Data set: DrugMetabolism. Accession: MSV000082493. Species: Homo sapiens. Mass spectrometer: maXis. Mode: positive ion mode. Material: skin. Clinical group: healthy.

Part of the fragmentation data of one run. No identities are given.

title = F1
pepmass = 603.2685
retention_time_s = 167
"m/z","intensity"
"227.0587","0.06"
"245.0690","0.12"
"263.0795","0.14"
"415.1649","1.00"
"416.1650","0.20"
"417.1731","0.05"
"433.1753","0.05"

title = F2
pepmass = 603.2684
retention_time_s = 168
"m/z","intensity"
"227.0593","0.10"
"245.0694","0.21"
"263.0773","0.11"
"337.1049","0.07"
"365.1305","0.05"
"415.0923","0.05"
"415.1635","1.00"
"416.1687","0.27"
"417.1704","0.04"
"433.1718","0.07"

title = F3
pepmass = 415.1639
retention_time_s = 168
"m/z","intensity"
"87.0401","0.17"
"89.0546","0.64"
"91.0676","0.09"
"95.0409","0.07"
"133.0829","0.32"
"144.0713","0.32"
"149.0573","0.11"
"163.0322","0.07"
"166.0916","0.15"
"173.0561","0.11"
"176.0702","0.07"
"177.1156","0.22"
"199.0860","0.08"
"210.1146","0.12"
"219.0736","0.09"
"220.0362","0.19"
"227.0562","0.12"
"229.1148","0.10"
"233.0776","0.15"
"234.0861","0.07"
"245.0710","0.28"
"247.1107","0.08"
"261.0395","0.10"
"263.0782","0.66"
"264.0818","0.18"
"281.0909","0.12"
"289.0587","0.10"
"302.2122","0.08"
"314.0564","0.08"
"334.1143","0.07"
"339.1260","0.09"
"377.1928","0.08"
"381.1879","0.10"
"386.1054","0.10"
"413.1494","0.10"
"415.1631","1.00"

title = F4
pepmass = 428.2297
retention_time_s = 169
"m/z","intensity"
"80.0497","0.05"
"87.0414","0.04"
"89.0563","0.12"
"111.0693","0.09"
"124.0795","0.08"
"131.1492","0.05"
"133.0811","0.06"
"142.0876","0.05"
"146.0933","0.11"
"177.1088","0.08"
"188.0371","0.05"
"196.9682","0.06"
"199.1157","0.05"
"207.0775","0.05"
"223.0988","0.07"
"229.0872","0.05"
"245.0739","0.06"
"261.1204","0.07"
"265.1384","0.05"
"266.0920","0.05"
"276.1066","0.05"
"279.1364","0.09"
"285.1456","0.05"
"291.1078","0.06"
"307.1227","0.06"
"317.1291","0.06"
"325.1003","0.04"
"334.1289","0.05"
"341.1250","0.05"
"356.1226","0.08"
"357.1028","0.05"
"364.0193","0.05"
"366.2604","0.05"
"425.7353","0.13"
"426.2163","0.15"
"428.2336","1.00"

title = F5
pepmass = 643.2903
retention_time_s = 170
"m/z","intensity"
"211.0741","0.70"
"212.0783","0.11"
"225.0907","0.05"
"251.1059","0.06"
"253.0848","0.20"
"269.1163","0.08"
"275.1058","0.06"
"279.1376","0.16"
"293.1169","0.19"
"294.1195","0.04"
"297.1484","0.16"
"311.1277","1.00"
"312.1310","0.22"
"329.1386","0.40"
"330.1423","0.09"

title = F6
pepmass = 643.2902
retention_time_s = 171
"m/z","intensity"
"211.0738","0.66"
"212.0764","0.11"
"225.0892","0.08"
"251.1066","0.06"
"253.0859","0.18"
"254.0887","0.04"
"269.1167","0.06"
"275.1039","0.04"
"279.1370","0.15"
"293.1169","0.18"
"294.1195","0.04"
"297.1486","0.14"
"311.1270","1.00"
"312.1302","0.19"
"329.1380","0.44"
"330.1404","0.09"

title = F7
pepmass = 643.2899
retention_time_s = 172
"m/z","intensity"
"121.0622","0.04"
"178.0641","0.04"
"203.1004","0.04"
"211.0742","0.80"
"212.0768","0.14"
"225.0894","0.12"
"229.0991","0.04"
"237.0900","0.11"
"249.0896","0.06"
"249.1242","0.05"
"251.1123","0.05"
"253.0825","0.26"
"259.1113","0.06"
"267.1015","0.04"
"269.1129","0.05"
"277.1207","0.83"
"278.1264","0.17"
"279.1348","0.31"
"280.1396","0.06"
"293.1181","0.22"
"295.1355","0.33"
"296.1375","0.08"
"297.1517","0.24"
"311.1267","1.00"
"312.1305","0.17"
"313.1429","0.57"
"314.1533","0.07"
"329.1393","0.44"
"330.1416","0.11"
"331.1504","0.11"
"334.1243","0.06"
"337.1061","0.04"
"486.2100","0.04"

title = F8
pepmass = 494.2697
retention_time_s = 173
"m/z","intensity"
"89.0576","0.06"
"107.0454","0.05"
"137.0557","0.24"
"138.0596","0.04"
"149.0611","0.07"
"151.0354","0.05"
"162.0659","0.04"
"188.1139","0.04"
"237.0928","0.05"
"241.0857","0.05"
"254.0901","0.06"
"263.1255","0.04"
"267.1061","0.06"
"280.1008","0.06"
"285.1075","0.05"
"319.1282","0.04"
"321.1473","0.05"
"337.1065","0.07"
"371.1255","0.06"
"385.1328","0.04"
"409.1709","0.04"
"425.1244","0.04"
"427.1992","0.08"
"429.1959","0.05"
"439.1881","0.08"
"445.2054","0.10"
"446.2021","0.04"
"457.2045","0.11"
"458.2006","0.07"
"458.2433","0.04"
"475.2114","0.21"
"476.2189","0.09"
"491.2599","0.06"
"491.7685","0.09"
"492.2817","0.04"
"494.2683","1.00"

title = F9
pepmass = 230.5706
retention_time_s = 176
"m/z","intensity"
"100.9869","0.04"
"105.0292","1.00"
"106.0335","0.07"
"145.0128","0.05"
"149.0558","0.17"
"150.0601","0.09"
"160.9912","0.11"
"163.0246","0.13"
"179.0008","0.16"
"181.0371","0.12"
"197.0109","0.24"
"207.0499","0.15"
"215.0218","0.41"
"225.0621","0.14"

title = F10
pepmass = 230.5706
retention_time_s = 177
"m/z","intensity"
"105.0294","1.00"
"106.0317","0.09"
"145.0170","0.12"
"149.0594","0.18"
"150.0640","0.18"
"160.9881","0.14"
"163.0263","0.15"
"178.9972","0.20"
"181.0355","0.15"
"197.0099","0.35"
"207.0528","0.18"
"215.0209","0.51"
"225.0626","0.24"

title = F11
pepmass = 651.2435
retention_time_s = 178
"m/z","intensity"
"233.0751","0.28"
"234.0820","0.06"
"337.1028","1.00"
"338.1081","0.22"
"338.1691","0.04"
"441.1522","0.22"
"442.1512","0.07"
"569.9733","0.04"

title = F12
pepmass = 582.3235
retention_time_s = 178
"m/z","intensity"
"89.0544","0.25"
"102.0623","0.06"
"111.0669","0.03"
"133.0819","0.19"
"141.0815","0.04"
"157.0878","0.04"
"177.1091","0.12"
"179.0703","0.04"
"199.1106","0.03"
"200.1096","0.05"
"217.0404","0.04"
"235.1455","0.04"
"237.1428","0.03"
"241.9849","0.04"
"243.1546","0.05"
"265.1429","0.04"
"267.1566","0.12"
"283.1729","0.04"
"295.0777","0.04"
"309.1877","0.05"
"326.0959","0.04"
"337.1054","0.10"
"338.1046","0.05"
"342.1785","0.04"
"357.2621","0.05"
"365.1390","0.06"
"387.1516","0.06"
"405.1832","0.05"
"473.0957","0.04"
"488.1300","0.04"
"558.0234","0.05"
"564.4875","0.04"
"579.3164","0.06"
"579.8399","0.06"
"580.3442","0.07"
"582.3209","1.00"
